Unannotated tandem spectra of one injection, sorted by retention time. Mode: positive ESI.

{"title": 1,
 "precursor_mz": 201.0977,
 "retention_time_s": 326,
 "mz": [201.1011, 173.0591, 157.0640, 155.0855, 130.0668, 129.0719, 128.0612, 127.0530, 123.0545, 115.0526, 112.0737, 105.0338, 98.0592, 95.0595],
 "height": [100, 20, 14, 32, 18, 15, 69, 25, 58, 22, 14, 16, 26, 79]}

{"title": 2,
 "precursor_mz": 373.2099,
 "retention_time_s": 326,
 "mz": [370.2948, 326.2440, 213.1592, 188.1757, 185.1649, 177.1135, 166.0906, 155.0992, 144.0765, 142.0854, 133.0851, 118.0676, 114.0900, 100.1106],
 "height": [24, 45, 38, 34, 21, 18, 17, 17, 27, 100, 37, 55, 100, 23]}

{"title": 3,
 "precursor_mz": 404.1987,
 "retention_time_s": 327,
 "mz": [404.2023, 219.1224, 177.1116, 175.0964, 166.0910, 155.0701, 144.0774, 133.0854, 131.0705, 129.0538, 122.0642, 111.0427, 100.0501, 99.0431],
 "height": [13, 13, 30, 12, 17, 20, 36, 100, 12, 12, 40, 24, 11, 26]}

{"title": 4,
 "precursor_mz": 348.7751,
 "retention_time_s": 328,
 "mz": [348.7782, 343.2813, 340.2599, 326.2445, 244.2132, 227.1768, 213.1604, 199.1805, 185.1646, 156.1015, 142.0857, 128.1062, 114.0903, 100.1107],
 "height": [21, 25, 15, 10, 7, 14, 17, 10, 14, 23, 33, 29, 38, 100]}

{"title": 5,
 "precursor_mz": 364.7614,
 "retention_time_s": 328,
 "mz": [364.7644, 357.2977, 340.2596, 262.1706, 227.1759, 199.1808, 185.1644, 156.1011, 142.0857, 128.1064, 118.0676, 114.0905, 101.1138, 100.1108],
 "height": [12, 12, 9, 6, 11, 13, 6, 19, 17, 28, 20, 19, 7, 100]}

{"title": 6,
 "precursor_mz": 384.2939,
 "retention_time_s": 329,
 "mz": [348.7786, 326.2439, 213.1606, 185.1649, 177.1121, 155.0986, 146.0929, 142.0859, 134.0264, 133.0852, 124.0796, 114.0901, 102.0661, 100.1109],
 "height": [20, 47, 40, 28, 28, 26, 16, 29, 23, 100, 39, 24, 54, 12]}

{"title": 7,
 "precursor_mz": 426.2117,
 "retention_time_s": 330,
 "mz": [426.2145, 348.0711, 302.1968, 177.1125, 166.0907, 155.0696, 144.0665, 136.0607, 133.0854, 126.0540, 122.0637, 111.0429, 99.0427, 96.0429],
 "height": [51, 70, 12, 21, 22, 22, 46, 77, 100, 41, 37, 24, 26, 17]}

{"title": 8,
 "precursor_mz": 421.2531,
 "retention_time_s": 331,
 "mz": [421.2574, 419.2245, 328.2161, 177.1110, 155.0692, 149.0229, 144.0772, 134.0264, 133.0851, 131.0481, 122.0644, 111.0428, 100.0505, 99.0423],
 "height": [100, 70, 18, 28, 19, 40, 24, 37, 74, 17, 28, 22, 16, 18]}

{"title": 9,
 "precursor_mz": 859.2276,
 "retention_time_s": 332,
 "mz": [859.2272, 540.0352, 410.0275, 349.0727, 348.0704, 137.0627, 136.0609, 97.0267],
 "height": [5, 7, 5, 11, 100, 6, 74, 4]}

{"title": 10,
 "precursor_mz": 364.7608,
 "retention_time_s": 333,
 "mz": [364.7635, 357.2975, 343.2821, 259.1463, 231.1521, 227.1772, 217.1368, 156.1013, 142.0851, 134.0263, 128.1060, 118.0673, 114.0905, 100.1106],
 "height": [21, 37, 14, 8, 18, 7, 8, 11, 32, 18, 18, 100, 27, 61]}

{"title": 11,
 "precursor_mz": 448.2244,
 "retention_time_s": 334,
 "mz": [448.2281, 299.0807, 298.0787, 297.0754, 243.0652, 201.0547, 150.0579, 133.0857],
 "height": [45, 4, 20, 100, 5, 9, 9, 4]}

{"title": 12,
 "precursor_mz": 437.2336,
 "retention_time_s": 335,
 "mz": [435.2979, 326.2419, 305.1593, 285.0780, 274.1424, 230.1136, 188.1060, 177.1120, 166.0897, 157.0650, 134.0274, 133.0843, 120.0798, 99.0432],
 "height": [30, 19, 19, 27, 25, 26, 22, 25, 44, 36, 19, 100, 20, 23]}

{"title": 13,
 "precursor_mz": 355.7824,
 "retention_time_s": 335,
 "mz": [355.7859, 354.2753, 354.1336, 343.2816, 241.1908, 230.1971, 227.1759, 199.1806, 156.1016, 142.0858, 128.1063, 114.0904, 101.1140, 100.1108],
 "height": [10, 11, 4, 4, 6, 4, 9, 12, 22, 10, 30, 12, 7, 100]}

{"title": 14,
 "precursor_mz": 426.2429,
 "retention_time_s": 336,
 "mz": [424.2083, 391.3051, 379.2458, 372.1447, 336.2133, 326.2429, 250.1449, 232.1319, 215.1070, 210.1150, 188.1031, 166.0897, 144.0765, 133.0853],
 "height": [56, 56, 30, 30, 39, 34, 71, 54, 82, 29, 38, 68, 74, 100]}

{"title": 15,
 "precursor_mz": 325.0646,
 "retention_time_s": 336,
 "mz": [325.0694, 237.1399, 215.1059, 185.1616, 159.0806, 152.9462, 147.1150, 137.9221, 134.0272, 130.0655, 129.0676, 120.0805, 120.0394, 103.0519],
 "height": [81, 40, 37, 37, 38, 100, 32, 36, 39, 31, 31, 52, 31, 39]}

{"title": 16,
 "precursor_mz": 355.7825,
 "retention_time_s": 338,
 "mz": [355.7862, 354.2758, 343.2816, 340.2605, 244.2130, 241.1911, 227.1759, 199.1802, 156.1014, 142.0857, 128.1062, 114.0904, 101.1141, 100.1107],
 "height": [16, 10, 4, 8, 6, 6, 14, 11, 22, 15, 26, 18, 6, 100]}

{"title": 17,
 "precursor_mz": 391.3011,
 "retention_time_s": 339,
 "mz": [391.3048, 356.2871, 355.7852, 343.2815, 327.2473, 326.2442, 227.1751, 213.1600, 185.1650, 157.0648, 149.0231, 142.0855, 114.0907, 100.1111],
 "height": [37, 23, 54, 30, 28, 100, 24, 82, 75, 28, 24, 75, 88, 63]}

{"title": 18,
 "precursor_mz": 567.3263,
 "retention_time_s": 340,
 "mz": [567.3273, 421.2557, 371.2300, 287.1492, 283.1765, 243.1221, 239.1503, 221.1384, 195.1229, 177.1122, 155.0696, 133.0849, 131.0702, 111.0430],
 "height": [25, 21, 7, 10, 9, 8, 14, 8, 10, 33, 10, 100, 7, 7]}

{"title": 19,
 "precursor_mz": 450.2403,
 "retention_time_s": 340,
 "mz": [450.2437, 448.2285, 447.7381, 447.2348, 317.0475, 302.1501, 232.1292, 226.0867, 188.1029, 177.1131, 166.0900, 157.0646, 144.0762, 133.0852],
 "height": [100, 3, 2, 3, 4, 2, 2, 2, 2, 2, 4, 9, 4, 4]}

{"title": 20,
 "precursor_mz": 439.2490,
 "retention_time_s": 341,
 "mz": [439.2492, 350.2285, 232.1303, 221.1386, 210.1160, 188.1029, 178.1136, 177.1120, 166.0896, 155.0982, 144.0762, 133.0852, 124.0794, 102.0669],
 "height": [7, 13, 16, 20, 22, 52, 7, 45, 72, 7, 85, 100, 8, 10]}

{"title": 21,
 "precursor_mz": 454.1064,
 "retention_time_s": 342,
 "mz": [451.2473, 450.7469, 450.2436, 226.0848, 201.0535, 189.1367, 177.1104, 158.0679, 157.0642, 133.0847, 129.0686, 124.0803, 111.0718, 102.0660],
 "height": [32, 100, 95, 18, 11, 11, 17, 17, 95, 27, 21, 11, 12, 40]}

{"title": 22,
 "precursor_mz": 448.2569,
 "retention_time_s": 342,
 "mz": [429.1634, 317.0470, 302.1493, 221.1389, 199.1246, 177.1118, 155.0983, 146.0935, 134.0880, 133.0849, 131.0691, 124.0806, 111.0720, 102.0666],
 "height": [5, 6, 10, 12, 14, 33, 26, 11, 5, 100, 6, 34, 6, 39]}

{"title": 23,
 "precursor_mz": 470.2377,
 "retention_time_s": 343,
 "mz": [470.2436, 461.2661, 254.1421, 221.1376, 219.1237, 210.1157, 188.1029, 177.1122, 157.0648, 155.0985, 144.0768, 133.0854, 122.0646, 99.0433],
 "height": [21, 16, 12, 18, 13, 15, 23, 48, 12, 12, 24, 100, 18, 14]}

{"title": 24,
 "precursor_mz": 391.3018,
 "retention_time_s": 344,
 "mz": [391.3056, 343.2815, 340.2597, 327.2459, 326.2438, 285.2287, 255.1705, 230.1965, 227.1759, 213.1600, 185.1647, 143.0888, 142.0854, 114.0904],
 "height": [32, 31, 11, 18, 100, 18, 9, 10, 8, 59, 53, 9, 96, 84]}

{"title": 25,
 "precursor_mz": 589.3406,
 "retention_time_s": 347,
 "mz": [589.3484, 587.0571, 371.2256, 327.2035, 287.1513, 283.1736, 243.1249, 239.1508, 211.1453, 195.1213, 177.1108, 155.0688, 134.0874, 133.0847],
 "height": [20, 23, 15, 19, 18, 17, 20, 15, 17, 16, 32, 15, 14, 100]}

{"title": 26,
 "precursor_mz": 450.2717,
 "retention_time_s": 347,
 "mz": [448.1759, 447.1734, 430.1533, 429.1667, 425.1931, 199.1223, 177.1124, 157.0643, 155.0983, 146.0933, 134.0912, 133.0857, 124.0796, 102.0663],
 "height": [23, 88, 8, 9, 13, 12, 21, 13, 31, 21, 8, 100, 14, 24]}

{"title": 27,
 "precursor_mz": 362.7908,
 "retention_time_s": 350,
 "mz": [362.7935, 357.2958, 354.2771, 244.2124, 241.1912, 227.1768, 213.1961, 199.1798, 156.1009, 129.1089, 128.1060, 114.0912, 101.1140, 100.1107],
 "height": [11, 5, 10, 7, 10, 7, 3, 11, 25, 3, 37, 5, 5, 100]}

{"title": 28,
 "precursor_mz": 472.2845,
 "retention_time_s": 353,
 "mz": [437.2349, 335.1037, 313.7527, 297.0760, 262.0717, 261.0771, 260.0740, 226.0863, 177.1107, 158.0682, 157.0646, 155.0997, 134.0265, 133.0856],
 "height": [7, 7, 12, 8, 7, 20, 42, 11, 9, 42, 100, 6, 8, 36]}

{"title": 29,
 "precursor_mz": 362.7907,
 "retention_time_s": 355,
 "mz": [362.7942, 357.2973, 354.2761, 244.2131, 227.1757, 199.1808, 156.1019, 128.1064, 114.0910, 101.1141, 100.1107],
 "height": [10, 4, 6, 6, 9, 5, 13, 19, 3, 7, 100]}

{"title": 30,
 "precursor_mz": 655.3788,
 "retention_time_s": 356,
 "mz": [459.2775, 371.2273, 327.2000, 287.1505, 283.1751, 243.1224, 239.1499, 221.1392, 195.1228, 177.1125, 175.0965, 134.0894, 133.0849, 131.0692],
 "height": [6, 7, 10, 5, 6, 5, 6, 9, 7, 33, 7, 6, 100, 5]}

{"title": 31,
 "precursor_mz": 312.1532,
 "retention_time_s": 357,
 "mz": [231.0282, 225.0546, 223.0901, 203.0349, 202.0576, 201.0538, 173.0571, 136.9739, 120.0789, 103.0536, 102.0538, 98.9830],
 "height": [7, 3, 4, 10, 3, 5, 4, 16, 5, 4, 100, 100]}

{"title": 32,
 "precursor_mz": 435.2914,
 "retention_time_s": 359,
 "mz": [435.2974, 433.0833, 348.0723, 326.2441, 279.1693, 213.1596, 185.1656, 171.1125, 158.0689, 157.0643, 149.0233, 143.1179, 142.0853, 136.0606],
 "height": [61, 77, 32, 100, 60, 41, 37, 26, 38, 44, 28, 33, 29, 33]}

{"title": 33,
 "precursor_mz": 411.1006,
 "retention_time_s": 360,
 "mz": [158.0681, 157.0644, 134.0264, 129.0690, 128.0614],
 "height": [11, 100, 7, 16, 4]}

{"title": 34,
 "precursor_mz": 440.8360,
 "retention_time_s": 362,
 "mz": [439.3263, 348.0693, 334.7598, 327.2466, 326.2437, 230.1211, 218.0460, 213.1602, 190.0549, 185.1641, 144.0641, 142.0863, 136.0610, 134.0267],
 "height": [12, 14, 13, 19, 100, 28, 11, 34, 12, 33, 12, 13, 24, 23]}

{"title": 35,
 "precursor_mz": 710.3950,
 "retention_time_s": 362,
 "mz": [710.3984, 640.2134, 586.2067, 568.1942, 481.2607, 437.2361, 425.1937, 408.1674, 393.2098, 390.1533, 261.1303, 221.1394, 177.1125, 133.0851],
 "height": [35, 23, 50, 20, 17, 17, 19, 16, 16, 27, 13, 15, 34, 100]}

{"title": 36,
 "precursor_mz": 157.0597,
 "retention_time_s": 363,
 "mz": [155.0578, 143.0728, 140.0258, 130.0731, 129.0654, 128.0614, 127.0512, 126.0459, 117.9980, 116.9746, 115.0522, 107.0018, 102.0445, 96.9612],
 "height": [10, 8, 7, 5, 11, 100, 16, 10, 6, 20, 13, 12, 9, 6]}

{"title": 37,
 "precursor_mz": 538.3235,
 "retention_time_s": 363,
 "mz": [525.1872, 407.1800, 392.1707, 390.1545, 374.1599, 281.0788, 221.1391, 199.1255, 177.1129, 155.0996, 134.0876, 133.0847, 124.0794, 102.0663],
 "height": [28, 15, 24, 16, 34, 51, 27, 19, 50, 28, 15, 100, 19, 16]}

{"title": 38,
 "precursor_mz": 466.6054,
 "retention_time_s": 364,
 "mz": [429.9760, 394.1602, 317.2190, 297.1108, 283.1751, 213.1600, 177.1127, 157.0653, 155.0976, 136.0746, 134.0879, 134.0451, 133.0852, 131.0674],
 "height": [12, 19, 15, 10, 10, 16, 19, 10, 12, 25, 10, 15, 100, 12]}

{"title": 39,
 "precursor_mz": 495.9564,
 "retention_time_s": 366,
 "mz": [495.9592, 459.2795, 415.2554, 371.2280, 327.2025, 283.1752, 239.1495, 221.1387, 195.1231, 177.1121, 175.0966, 133.0852, 131.0694, 113.0585],
 "height": [17, 6, 5, 6, 6, 8, 8, 8, 7, 40, 5, 100, 5, 6]}

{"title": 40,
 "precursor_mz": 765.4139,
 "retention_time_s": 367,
 "mz": [765.4156, 763.4364, 762.9352, 754.4244, 375.2010, 221.1386, 177.1121, 175.0967, 155.0694, 134.0879, 133.0852, 131.0697, 113.0590, 95.0482],
 "height": [100, 5, 6, 4, 4, 6, 28, 5, 4, 4, 77, 7, 4, 4]}

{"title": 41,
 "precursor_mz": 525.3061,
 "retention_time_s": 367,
 "mz": [415.2563, 371.2263, 327.2017, 283.1758, 265.1647, 239.1503, 221.1380, 195.1219, 177.1122, 155.0989, 144.0770, 134.0885, 133.0852, 131.0697],
 "height": [5, 6, 6, 7, 5, 7, 8, 7, 41, 6, 7, 6, 100, 7]}

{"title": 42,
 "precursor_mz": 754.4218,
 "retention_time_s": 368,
 "mz": [754.4231, 569.3127, 525.2878, 481.2621, 437.2359, 393.2098, 349.1826, 318.1726, 305.1564, 261.1320, 221.1379, 177.1123, 133.0851, 131.0690],
 "height": [38, 8, 19, 10, 20, 15, 11, 11, 16, 11, 13, 42, 100, 9]}

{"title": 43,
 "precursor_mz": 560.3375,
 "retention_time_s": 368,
 "mz": [525.2875, 481.2647, 437.2349, 404.7542, 404.2532, 393.2108, 349.1824, 285.0225, 221.1393, 177.1116, 155.0984, 144.0769, 134.0875, 133.0851],
 "height": [12, 9, 11, 9, 10, 12, 9, 18, 13, 37, 12, 9, 10, 100]}

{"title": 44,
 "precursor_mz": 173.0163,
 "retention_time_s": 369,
 "mz": [155.0583, 131.0846, 129.0688, 128.0602, 118.0726, 117.0691, 116.0582, 115.0534, 103.0539, 98.9827],
 "height": [4, 6, 10, 13, 10, 100, 5, 51, 5, 5]}

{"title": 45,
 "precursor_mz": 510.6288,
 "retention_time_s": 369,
 "mz": [415.2527, 371.2262, 327.2007, 283.1755, 239.1490, 221.1381, 195.1227, 177.1121, 155.0975, 155.0690, 134.0892, 133.0853, 131.0692, 113.0586],
 "height": [6, 7, 7, 9, 10, 11, 8, 47, 7, 6, 7, 100, 7, 8]}

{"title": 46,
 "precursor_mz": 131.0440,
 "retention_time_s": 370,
 "mz": [131.0475, 105.0436, 104.0563, 103.0530, 102.0457, 95.0475],
 "height": [5, 33, 11, 100, 16, 9]}

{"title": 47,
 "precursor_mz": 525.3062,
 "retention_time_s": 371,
 "mz": [525.3088, 459.2810, 415.2529, 371.2281, 327.2009, 283.1754, 239.1488, 221.1382, 195.1224, 177.1121, 175.0969, 134.0886, 133.0852, 131.0692],
 "height": [17, 6, 6, 6, 7, 7, 9, 11, 5, 36, 5, 7, 100, 7]}

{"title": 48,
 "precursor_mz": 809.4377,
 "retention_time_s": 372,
 "mz": [809.4405, 807.4623, 806.9623, 798.9496, 798.4493, 437.2363, 265.1641, 221.1385, 177.1122, 175.0957, 134.0885, 133.0852, 131.0692, 113.0587],
 "height": [100, 3, 5, 2, 3, 2, 2, 3, 11, 2, 2, 29, 2, 2]}

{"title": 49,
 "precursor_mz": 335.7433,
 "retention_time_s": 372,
 "mz": [321.0686, 284.1392, 260.1966, 213.1604, 205.0176, 187.0064, 185.1649, 171.1496, 157.0648, 149.0693, 147.1126, 131.0487, 130.0861, 128.1062],
 "height": [67, 24, 41, 40, 35, 57, 40, 64, 100, 45, 56, 48, 38, 25]}

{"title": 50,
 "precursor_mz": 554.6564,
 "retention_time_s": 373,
 "mz": [554.6595, 415.2528, 371.2282, 327.2008, 307.0580, 285.0742, 283.1742, 221.1383, 177.1119, 155.0978, 134.0886, 133.0851, 131.0704, 113.0586],
 "height": [10, 6, 5, 6, 15, 5, 6, 11, 40, 6, 7, 100, 6, 6]}

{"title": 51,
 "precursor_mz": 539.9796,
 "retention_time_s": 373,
 "mz": [539.9847, 415.2522, 371.2280, 327.2013, 283.1754, 239.1485, 221.1376, 195.1231, 177.1118, 175.0973, 134.0887, 133.0851, 131.0695, 113.0586],
 "height": [16, 6, 8, 8, 7, 8, 10, 5, 39, 6, 6, 100, 6, 5]}

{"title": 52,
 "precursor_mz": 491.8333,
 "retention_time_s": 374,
 "mz": [491.8346, 489.2961, 488.7961, 478.2255, 477.2221, 459.2092, 408.1655, 286.0790, 285.0740, 250.1451, 243.0638, 201.0544, 185.1277, 131.0489],
 "height": [14, 9, 13, 19, 100, 13, 14, 6, 31, 20, 7, 6, 8, 16]}

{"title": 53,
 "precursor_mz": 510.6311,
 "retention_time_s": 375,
 "mz": [487.3226, 426.2340, 389.2599, 388.2551, 327.1648, 296.0607, 285.0748, 275.1705, 228.0978, 177.1123, 157.0634, 133.0852, 131.0479, 114.0536],
 "height": [30, 48, 16, 76, 69, 18, 100, 26, 59, 26, 20, 52, 15, 16]}

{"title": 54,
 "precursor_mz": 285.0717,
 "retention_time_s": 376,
 "mz": [267.0651, 239.0704, 227.0341, 211.0748, 202.0580, 201.0545, 174.0629, 173.0596],
 "height": [8, 5, 4, 4, 8, 67, 12, 100]}

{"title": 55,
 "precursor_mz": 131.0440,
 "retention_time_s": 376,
 "mz": [105.0436, 104.0567, 103.0529, 102.0455, 95.0473],
 "height": [23, 12, 100, 7, 12]}

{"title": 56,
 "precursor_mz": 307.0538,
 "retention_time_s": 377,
 "mz": [307.0579, 266.0472, 265.0475, 198.0936, 187.0081, 173.0601, 150.0896, 136.9740, 131.0477, 109.1000, 106.0633, 104.0507, 103.0530, 95.0833],
 "height": [100, 19, 82, 31, 22, 20, 36, 61, 85, 18, 21, 34, 23, 20]}

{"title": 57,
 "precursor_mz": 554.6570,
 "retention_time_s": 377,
 "mz": [554.6607, 459.2801, 415.2534, 371.2276, 327.2019, 283.1751, 239.1488, 221.1387, 199.1255, 195.1227, 177.1122, 134.0877, 133.0850, 131.0694],
 "height": [15, 6, 7, 7, 8, 7, 8, 14, 7, 6, 48, 7, 100, 9]}

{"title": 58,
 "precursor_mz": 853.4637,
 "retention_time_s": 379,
 "mz": [853.4649, 441.2982, 415.2525, 375.2003, 327.2003, 287.1453, 283.1751, 221.1377, 177.1120, 134.0892, 133.0849, 131.0681, 113.0588, 95.0479],
 "height": [56, 10, 8, 7, 6, 8, 8, 16, 47, 11, 100, 7, 7, 7]}

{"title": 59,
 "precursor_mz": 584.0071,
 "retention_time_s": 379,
 "mz": [584.0110, 371.2276, 327.2011, 283.1747, 239.1494, 221.1380, 199.1250, 177.1121, 175.0964, 155.0983, 134.0881, 133.0851, 131.0698, 113.0590],
 "height": [13, 5, 5, 6, 6, 10, 5, 40, 5, 6, 6, 100, 4, 5]}

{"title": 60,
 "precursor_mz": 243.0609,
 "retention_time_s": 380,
 "mz": [241.1054, 240.1021, 168.9184, 154.0750, 153.0661, 152.0625, 131.0496, 120.0799, 120.0632, 110.0590, 105.0682, 103.0532, 98.0585, 95.0471],
 "height": [34, 100, 32, 36, 33, 33, 45, 49, 66, 75, 72, 66, 45, 34]}

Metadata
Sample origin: Photorhabdus or Xenorhabdus
Instrument: impact
Preparation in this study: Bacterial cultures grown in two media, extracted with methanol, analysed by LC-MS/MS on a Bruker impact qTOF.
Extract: methanol
Material: bacterial culture extract
Method: Bruker impact qTOF LC-MS/MS
Dataset: PhotoXeno Thai screen
MassIVE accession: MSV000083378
